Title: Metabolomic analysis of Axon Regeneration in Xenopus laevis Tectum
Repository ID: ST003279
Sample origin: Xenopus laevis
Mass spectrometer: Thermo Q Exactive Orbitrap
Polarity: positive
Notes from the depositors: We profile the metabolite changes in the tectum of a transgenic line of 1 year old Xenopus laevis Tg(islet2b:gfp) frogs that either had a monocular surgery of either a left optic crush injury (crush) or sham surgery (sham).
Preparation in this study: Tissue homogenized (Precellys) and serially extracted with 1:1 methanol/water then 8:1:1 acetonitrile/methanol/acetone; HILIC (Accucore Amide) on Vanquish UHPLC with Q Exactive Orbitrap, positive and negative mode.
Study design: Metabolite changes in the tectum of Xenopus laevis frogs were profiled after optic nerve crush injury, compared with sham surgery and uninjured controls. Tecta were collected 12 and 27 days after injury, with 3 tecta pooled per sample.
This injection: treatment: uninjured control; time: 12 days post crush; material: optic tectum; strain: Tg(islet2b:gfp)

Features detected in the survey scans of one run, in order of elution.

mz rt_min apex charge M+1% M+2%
203.1749 2.14 3.9e5 - - -
284.3220 2.14 3.8e5 - - -
393.2081 2.14 3.5e5 - - -
321.1300 2.14 3.5e5 - - -
414.1463 2.14 3.4e5 - - -
284.3237 2.14 3.3e5 - - -
301.2040 2.14 3.2e5 - - -
342.3356 2.14 3.2e5 - - -
277.1040 2.14 3.0e5 - - -
270.2783 2.14 2.5e5 - - -
87.1001 2.14 2.5e5 - - -
372.2579 2.14 2.4e5 - - -
123.0551 2.14 2.3e5 - - -
119.0853 2.14 2.3e5 - - -
655.3989 2.14 2.2e5 - - -
437.2343 2.14 2.1e5 - - -
525.2866 2.14 2.1e5 - - -
283.1742 2.14 2.1e5 - - -
569.3126 2.14 2.1e5 - - -
284.3197 2.14 2.0e5 - - -
472.3617 2.14 2.0e5 - - -
440.4083 2.14 2.0e5 - - -
207.0746 2.14 1.9e5 - - -
139.0498 2.14 1.9e5 - - -
480.2884 2.14 1.8e5 - - -
336.2733 2.14 1.8e5 - - -
481.2604 2.14 1.8e5 - - -
277.1131 2.14 1.7e5 - - -
613.3386 2.14 1.7e5 - - -
296.2937 2.14 1.6e5 - - -
230.2471 2.14 1.5e5 - - -
542.2635 2.14 1.5e5 - - -
155.1441 2.14 1.4e5 - - -
144.9817 2.14 1.4e5 - - -
119.1178 2.14 1.4e5 - - -
369.3502 2.14 1.4e5 - - -
340.3199 2.14 1.4e5 - - -
675.3251 2.14 1.4e5 - - -
444.3070 2.14 1.3e5 - - -
483.2469 2.14 1.3e5 - - -
462.2406 2.14 1.3e5 - - -
196.1075 2.14 1.2e5 - - -
295.0873 2.14 1.2e5 - - -
215.1247 2.14 1.2e5 - - -
445.3337 2.14 1.2e5 - - -
387.0857 2.14 1.1e5 - - -
271.1152 2.14 1.1e5 - - -
557.1775 2.14 1.1e5 - - -
570.4556 2.14 1.1e5 - - -
168.0650 2.14 1.0e5 - - -
272.2939 2.14 1.0e5 - - -
160.1328 2.14 9.9e4 - - -
449.2860 2.14 9.7e4 - - -
504.3360 2.14 9.7e4 - - -
418.2702 2.14 9.4e4 - - -
129.1384 2.14 9.4e4 - - -
220.1173 2.14 9.4e4 - - -
329.2351 2.14 9.4e4 - - -
130.0860 2.14 9.1e4 - - -
328.1378 2.14 9.0e4 - - -
701.3904 2.14 8.9e4 - - -
435.2686 2.14 8.9e4 - - -
146.9799 2.14 8.8e4 - - -
536.3636 2.14 8.7e4 - - -
173.0780 2.14 8.7e4 - - -
72.4891 2.14 8.6e4 - - -
680.4778 2.14 8.3e4 - - -
299.1203 2.16 1.1e5 - - -
136.0641 2.18 1.0e5 - - -
219.0944 2.18 1.0e5 - - -
350.3252 2.19 1.3e5 - - -
526.4295 2.19 1.1e5 - - -
468.4396 2.19 9.3e4 - - -
384.3094 2.19 9.1e4 - - -
378.3564 2.19 8.4e4 - - -
69.0453 2.21 1.1e6 - - -
532.3826 2.21 8.3e5 1 29 -
488.3565 2.21 7.6e5 1 30 -
102.1279 2.21 7.2e5 - - -
84.0578 2.21 7.0e5 - - -
100.0871 2.21 7.0e5 - - -
576.4088 2.21 6.8e5 1 30 -
522.3176 2.21 6.5e5 1 20 39
460.2677 2.21 6.1e5 1 27 -
71.0245 2.21 5.9e5 - - -
313.3201 2.21 5.9e5 1 23 -
444.3305 2.21 5.8e5 - - -
609.3868 2.21 5.8e5 1 19 -
233.2005 2.21 5.5e5 - - -
268.2109 2.21 5.4e5 - - -
139.1226 2.21 5.0e5 - - -
478.2915 2.21 4.7e5 1 30 -
132.1016 2.21 4.5e5 - - -
664.4608 2.21 4.3e5 1 49 -
477.3084 2.21 4.1e5 - - -
111.0917 2.21 3.8e5 - - -
698.4214 2.21 3.5e5 1 40 39
462.3480 2.21 3.5e5 1 37 37
434.2654 2.21 3.4e5 - - -
629.3124 2.21 3.3e5 - - -
296.2422 2.21 3.3e5 - - -
220.0896 2.21 3.3e5 - - -
137.0585 2.21 3.2e5 - - -
115.1229 2.21 3.2e5 - - -
114.1277 2.21 2.9e5 - - -
421.3159 2.21 2.8e5 - - -
708.4871 2.21 2.7e5 1 40 -
621.4379 2.21 2.6e5 - - -
337.1452 2.21 2.6e5 - - -
708.5090 2.21 2.5e5 1 35 -
338.2596 2.21 2.3e5 - - -
277.0768 2.21 2.3e5 - - -
285.3270 2.21 2.2e5 - - -
149.0818 2.21 2.1e5 - - -
429.3714 2.21 2.1e5 - - -
195.1487 2.21 2.0e5 - - -
179.0632 2.21 1.9e5 - - -
322.1343 2.21 1.9e5 - - -
483.1639 2.21 1.9e5 - - -
656.3921 2.21 1.9e5 - - -
393.2845 2.21 1.8e5 - - -
742.4479 2.21 1.7e5 1 41 -
462.2965 2.21 1.7e5 - - -
568.3402 2.21 1.6e5 - - -
180.0874 2.21 1.6e5 - - -
536.6111 2.21 1.6e5 - - -
336.3096 2.21 1.5e5 - - -
127.1228 2.21 1.4e5 - - -
420.3304 2.21 1.4e5 - - -
430.2421 2.21 1.4e5 - - -
399.2493 2.21 1.4e5 - - -
786.4738 2.21 1.4e5 - - -
110.0713 2.21 1.3e5 - - -
454.3723 2.21 1.3e5 - - -
394.3514 2.21 1.3e5 - - -
71.0820 2.21 1.3e5 - - -
386.2371 2.21 1.3e5 - - -
449.3471 2.21 1.2e5 - - -
482.4033 2.21 1.2e5 - - -
371.0911 2.21 1.2e5 - - -
424.3616 2.21 1.1e5 - - -
79.0421 2.21 1.1e5 - - -
96.0576 2.21 1.1e5 - - -
153.1382 2.21 1.0e5 - - -
72.4891 2.21 9.7e4 - - -
134.0791 2.21 9.6e4 - - -
436.2623 2.21 9.2e4 - - -
516.3880 2.21 9.2e4 - - -
789.3405 2.21 9.1e4 - - -
228.2679 2.23 9.1e5 1 13 -
195.1222 2.23 8.4e5 1 10 -
88.1124 2.23 8.1e5 - - -
282.3146 2.23 7.1e5 1 19 -
141.1382 2.23 7.0e5 - - -
610.3697 2.23 6.6e5 1 28 29
326.3770 2.23 6.3e5 1 16 -
388.3924 2.23 6.3e5 1 38 -
314.3042 2.23 6.0e5 - - -
308.2421 2.23 5.9e5 1 21 -
79.9901 2.23 5.5e5 - - -
250.2004 2.23 5.2e5 - - -
328.2318 2.23 5.2e5 - - -
654.3958 2.23 4.6e5 - - -
541.2603 2.23 4.1e5 - - -
366.2910 2.23 4.1e5 1 19 30
119.0853 2.23 3.9e5 - - -
585.2864 2.23 3.9e5 - - -
196.2054 2.23 3.7e5 - - -
318.2781 2.23 3.6e5 1 25 -
673.3383 2.23 3.5e5 - - -
116.1069 2.23 3.3e5 - - -
91.0544 2.23 3.3e5 - - -
400.3044 2.23 3.2e5 1 18 -
312.2885 2.23 2.5e5 - - -
103.0949 2.23 2.4e5 - - -
242.2834 2.23 2.4e5 - - -
233.1740 2.23 2.3e5 - - -
173.1069 2.23 2.3e5 - - -
567.3468 2.23 2.1e5 - - -
428.3356 2.23 2.0e5 - - -
438.3773 2.23 2.0e5 - - -
330.3143 2.23 2.0e5 - - -
416.2840 2.23 1.9e5 - - -
752.5127 2.23 1.9e5 - - -
717.3644 2.23 1.9e5 - - -
280.1898 2.23 1.8e5 - - -
597.3377 2.23 1.7e5 - - -
342.2110 2.23 1.6e5 - - -
328.3199 2.23 1.6e5 - - -
468.3878 2.23 1.5e5 - - -
430.2633 2.23 1.5e5 - - -
474.2895 2.23 1.5e5 - - -
506.3228 2.23 1.4e5 - - -
291.2153 2.23 1.4e5 - - -
91.0536 2.23 1.4e5 - - -
354.1475 2.23 1.4e5 - - -
550.2640 2.23 1.4e5 - - -
272.2768 2.23 1.4e5 - - -
254.1589 2.23 1.4e5 - - -
330.2263 2.23 1.3e5 - - -
